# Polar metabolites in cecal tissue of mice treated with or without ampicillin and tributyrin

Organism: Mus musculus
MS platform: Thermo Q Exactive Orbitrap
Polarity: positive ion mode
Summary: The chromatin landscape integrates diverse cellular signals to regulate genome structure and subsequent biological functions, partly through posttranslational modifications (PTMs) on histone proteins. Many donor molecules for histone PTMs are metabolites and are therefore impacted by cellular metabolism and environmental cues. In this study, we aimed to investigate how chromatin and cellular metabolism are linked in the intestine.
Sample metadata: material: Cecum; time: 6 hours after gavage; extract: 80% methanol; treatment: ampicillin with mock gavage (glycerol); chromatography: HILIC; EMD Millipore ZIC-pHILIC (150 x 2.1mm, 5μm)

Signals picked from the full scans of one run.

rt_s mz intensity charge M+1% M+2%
996 367.114 7.4e4 - - -
996 465.079 8.4e4 1 13 -
998 61.040 3.1e5 - - -
998 367.134 2.3e5 1 16 -
998 84.044 1.8e5 - - -
998 305.109 7.7e4 - - -
998 340.124 7.0e4 - - -
998 535.147 7.1e4 - - -
1000 112.050 4.9e5 - - -
1000 223.075 4.7e5 1 10 -
1000 213.639 1.4e5 - - -
1000 363.176 1.0e5 - - -
1000 213.016 8.5e4 - - -
1000 538.224 8.2e5 1 24 6
1000 677.087 1.2e5 - - -
1000 868.139 7.5e4 - - -
1002 389.132 1.4e5 - - -
1002 261.037 1.2e5 - - -
1002 98.984 1.0e5 - - -
1002 676.837 2.9e5 - - -
1002 543.203 7.7e4 - - -
1004 676.336 7.4e5 1 7 -
1004 676.085 5.2e5 2 104 -
1004 646.195 2.2e5 1 27 9
1004 478.155 1.6e5 1 22 -
1004 617.949 7.9e4 - - -
1005 243.026 3.9e5 - - -
1005 303.155 3.5e5 - - -
1005 260.053 1.2e5 - - -
1006 608.240 8.5e4 1 25 80
1007 543.132 6.4e5 1 24 -
1007 808.247 4.6e5 1 28 7
1007 760.403 3.4e5 3 111 -
1007 482.170 2.1e5 1 27 -
1007 737.887 1.2e5 2 64 -
1007 706.225 9.4e4 - - -
1007 590.310 9.2e4 - - -
1007 618.199 8.5e4 - - -
1007 737.637 7.8e4 2 133 -
1009 126.022 3.8e5 - - -
